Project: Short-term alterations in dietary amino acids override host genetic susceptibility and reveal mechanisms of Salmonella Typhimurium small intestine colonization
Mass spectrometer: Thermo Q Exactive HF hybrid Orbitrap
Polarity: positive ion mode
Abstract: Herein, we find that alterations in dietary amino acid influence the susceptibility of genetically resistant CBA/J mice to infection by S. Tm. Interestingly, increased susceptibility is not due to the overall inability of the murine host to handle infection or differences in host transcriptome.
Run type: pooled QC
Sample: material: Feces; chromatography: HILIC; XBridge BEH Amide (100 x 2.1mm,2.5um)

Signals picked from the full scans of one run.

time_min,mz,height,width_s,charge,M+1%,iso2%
6.06,72.081,1.9e7,1,-,-,-
6.06,695.378,7.8e6,5,1,36,7
6.06,367.150,9.2e6,6,1,20,2
6.06,116.071,5.1e6,1,-,-,-
6.06,229.155,2.1e7,7,-,-,-
6.06,72.081,2.1e7,1,-,-,-
6.06,328.139,1.3e7,5,1,17,2
6.08,171.169,5.3e7,2,1,9,-
6.08,72.081,1.2e7,1,-,-,-
6.08,162.112,4.4e6,2,-,-,-
6.09,116.071,2.3e7,1,1,7,-
6.09,72.081,1.4e7,2,-,-,-
6.10,116.071,3.1e7,1,1,5,-
6.11,116.071,4.6e7,1,-,-,-
6.12,171.169,7.4e7,2,1,7,1
6.12,162.113,8.1e6,2,1,8,1
6.13,226.951,6.5e6,1,-,-,-
6.13,187.108,4.2e6,5,1,9,1
6.14,90.977,7.3e6,1,-,-,-
6.15,116.070,6.5e7,1,1,5,1
6.15,160.035,1.3e7,2,-,-,-
6.16,116.071,6.5e7,3,-,-,-
6.16,90.977,1.6e7,1,-,-,-
6.17,90.977,1.9e7,1,-,-,-
6.17,160.035,1.6e7,5,1,6,-
6.17,296.009,4.9e6,5,1,7,1
6.18,226.951,4.5e7,2,-,-,-
6.19,116.071,5.5e7,3,-,-,-
6.20,294.939,5.9e6,5,1,5,-
6.20,226.951,4.7e7,3,1,3,-
6.20,158.964,1.1e7,6,1,2,1
6.20,362.926,1.0e7,5,1,6,2
6.20,430.914,9.0e6,5,1,7,3
6.20,498.901,5.6e6,5,1,9,3
6.21,90.977,2.2e7,2,-,-,-
6.21,126.022,5.2e6,2,-,-,-
6.23,90.977,1.9e7,1,-,-,-
6.23,126.022,8.2e6,2,-,-,-
6.23,169.986,5.7e6,3,1,2,5
6.26,126.022,9.2e6,2,1,2,1
6.31,116.071,4.1e6,3,-,-,-
6.42,205.068,4.2e7,6,1,7,1
6.42,350.121,7.6e6,9,1,17,2
6.42,339.164,4.1e6,6,-,-,-
6.44,367.150,5.9e6,7,1,19,2
6.45,203.053,2.0e7,5,-,-,-
6.45,328.139,2.6e7,16,1,17,1
6.45,310.128,4.5e6,9,1,16,-
6.46,268.127,6.5e6,7,-,-,-
6.48,153.158,5.4e6,5,1,7,-
6.56,267.134,5.0e6,6,1,14,-
6.58,316.137,4.9e6,20,1,14,-
6.59,219.134,7.0e6,3,1,10,-
6.59,213.123,6.8e6,8,-,-,-
6.62,203.053,2.7e7,4,1,7,1
6.63,294.155,6.0e7,9,1,13,1
6.63,276.144,1.4e7,8,1,13,-
6.69,189.123,1.1e7,5,1,9,1
6.71,187.108,1.6e7,6,1,0,1
6.75,346.091,7.2e6,7,1,12,1
6.76,387.296,4.9e6,5,1,21,3
6.77,261.145,5.9e6,7,1,12,-
6.77,236.149,4.1e6,5,1,11,-
6.80,213.123,8.5e6,14,1,11,1
6.82,201.984,1.9e7,6,1,3,9
6.84,176.092,5.4e6,4,1,8,-
6.86,312.111,6.8e6,9,-,-,-
6.90,295.129,4.4e6,5,1,15,-
6.93,246.145,6.2e6,3,1,10,-
6.94,132.077,5.3e7,1,1,0,-
6.97,132.077,1.6e8,1,-,-,-
6.98,126.103,4.0e6,2,-,-,-
7.00,132.077,2.3e8,2,1,5,-
7.00,292.202,9.6e6,7,1,18,2
7.01,132.077,2.3e8,3,1,0,-
7.01,263.146,2.1e7,5,1,9,-
7.01,126.103,7.3e6,3,1,7,-
7.02,133.080,1.0e7,4,-,-,-
7.03,74.096,3.9e6,4,-,-,-
7.04,90.055,9.7e6,1,-,-,-
7.05,90.055,1.6e7,1,-,-,-
7.07,90.055,3.4e7,2,-,-,-
7.08,132.077,8.7e7,1,-,-,-
7.08,534.806,6.0e6,5,1,19,-
7.10,90.055,4.4e7,3,1,4,-
7.12,90.055,3.5e7,1,-,-,-
7.12,312.111,7.9e6,12,-,-,-
7.15,189.123,3.9e6,8,1,8,-
7.18,198.087,1.0e7,4,1,8,1
7.19,303.145,4.4e6,5,-,-,-
7.27,217.118,7.3e6,5,1,11,1
7.29,74.096,4.0e6,19,-,-,-
7.33,120.065,4.5e6,1,-,-,-
7.35,120.065,1.2e7,1,-,-,-
7.38,269.161,1.3e7,5,1,13,1
7.39,278.123,4.0e7,5,-,-,-
7.39,74.096,3.8e6,3,-,-,-
7.40,280.139,5.4e7,25,-,-,-
7.40,262.129,1.5e7,17,1,13,1
7.40,120.065,3.1e7,5,1,5,1
7.40,102.055,4.6e6,5,1,5,-
7.40,74.060,4.3e6,4,1,4,-
7.41,281.142,6.7e6,25,1,3,2
7.41,245.113,5.1e6,5,1,11,-
7.41,262.129,1.5e7,6,-,-,-
7.44,266.160,8.7e6,3,1,13,1
7.44,498.340,6.0e6,6,1,23,-
7.45,120.065,1.6e7,2,-,-,-
7.49,278.123,6.0e7,7,1,12,1
7.49,260.113,9.7e6,16,-,-,-
7.49,76.039,5.1e6,3,-,-,-
7.52,278.123,5.6e7,7,-,-,-
7.62,266.160,6.6e6,3,-,-,-
7.65,260.113,8.3e6,12,-,-,-
7.70,359.240,8.7e6,5,1,16,1
7.71,74.096,3.9e6,22,-,-,-
7.76,147.076,6.5e6,1,-,-,-
7.76,130.050,5.3e6,1,-,-,-
7.76,148.060,4.3e6,1,-,-,-
7.78,147.076,2.6e7,1,-,-,-
7.78,148.060,1.4e7,1,-,-,-
7.78,84.045,4.1e6,1,-,-,-
7.78,130.050,2.7e7,1,-,-,-
7.78,166.053,5.0e6,3,1,6,-
7.79,84.045,9.1e6,1,-,-,-
7.79,203.103,7.7e6,2,1,9,-
7.80,148.060,7.2e7,1,-,-,-
7.81,130.050,7.8e7,2,-,-,-
7.83,147.076,1.0e8,3,1,6,1
7.83,84.045,2.6e7,2,1,5,-
7.83,148.060,1.4e8,2,1,6,-
7.83,130.050,1.0e8,5,1,6,-
7.84,147.076,1.0e8,4,1,5,1
7.84,84.045,2.8e7,3,1,5,-
7.84,102.055,6.6e6,3,-,-,-
7.85,148.060,1.5e8,3,-,-,-
7.88,156.150,4.3e6,5,-,-,-
7.88,84.045,1.8e7,2,-,-,-
7.89,244.129,1.0e7,5,1,11,-
7.89,322.187,4.5e6,5,1,17,-
7.90,148.060,7.5e7,3,-,-,-
7.90,106.050,1.3e7,2,-,-,-
7.90,288.203,1.1e7,4,1,13,-
7.91,224.113,4.7e6,14,1,9,-
7.91,74.096,3.8e6,7,-,-,-
7.92,106.050,1.9e7,1,1,3,-
7.93,106.050,1.8e7,1,-,-,-
7.93,218.114,4.7e6,4,1,8,-
7.97,106.050,1.6e7,3,-,-,-
7.97,133.061,5.9e6,1,-,-,-
7.97,258.110,1.5e8,6,1,9,-
8.01,198.124,2.8e7,5,1,10,-
8.02,133.061,1.9e7,5,1,5,1
8.03,133.061,1.7e7,2,1,5,1
8.04,112.087,1.4e7,2,-,-,-
8.04,260.197,6.5e6,5,-,-,-
8.05,361.183,5.7e6,4,1,13,-
8.06,95.061,6.4e6,2,-,-,-
8.08,112.087,3.1e7,2,-,-,-
8.08,133.061,6.8e6,1,-,-,-
8.09,95.061,9.7e6,4,1,6,-
8.10,95.061,9.4e6,2,-,-,-
8.11,112.087,3.2e7,2,-,-,-
8.11,112.087,2.9e7,2,-,-,-
8.13,230.114,4.0e6,3,1,10,-
8.14,288.203,7.5e6,5,1,12,-
8.15,255.145,6.2e6,2,-,-,-
8.15,176.103,5.9e6,2,1,7,-
8.17,437.251,4.5e6,8,1,21,-
8.18,255.145,1.0e7,5,1,12,1
8.24,180.087,1.2e7,2,-,-,-
8.24,162.076,9.5e6,2,-,-,-
8.25,331.234,5.8e6,4,1,16,1
8.25,294.181,5.0e6,4,1,17,-
8.26,180.087,1.7e7,1,1,7,-
8.26,162.076,1.1e7,2,1,7,-
8.30,288.203,1.1e7,2,-,-,-
8.33,288.203,1.6e7,4,1,13,-
8.35,151.626,1.3e7,1,-,-,-
8.35,260.197,5.5e6,5,1,13,-
8.35,188.176,4.0e6,2,-,-,-
8.37,188.176,4.7e6,3,1,10,-
8.38,151.626,1.1e8,2,-,-,-
8.39,203.150,4.8e6,5,1,10,-
8.40,302.244,2.5e7,2,-,-,-
8.40,134.045,8.9e6,1,-,-,-
8.41,151.626,1.7e8,2,2,16,-
8.41,360.150,1.2e7,5,1,13,4
8.42,303.247,4.4e6,5,1,6,-
8.42,134.045,2.4e7,1,1,4,-
8.43,152.127,2.8e7,3,1,1,-
8.43,248.124,4.8e6,4,1,11,-
8.44,476.161,4.9e6,5,1,16,4
8.45,134.045,4.8e7,2,1,0,1
8.45,490.177,1.0e7,4,1,19,4
8.46,282.118,4.2e7,9,1,11,2
8.46,134.045,4.9e7,2,1,4,-
8.46,264.108,1.1e7,9,1,11,2
8.46,234.097,6.2e6,15,1,11,-
8.46,88.040,5.8e6,3,1,3,-
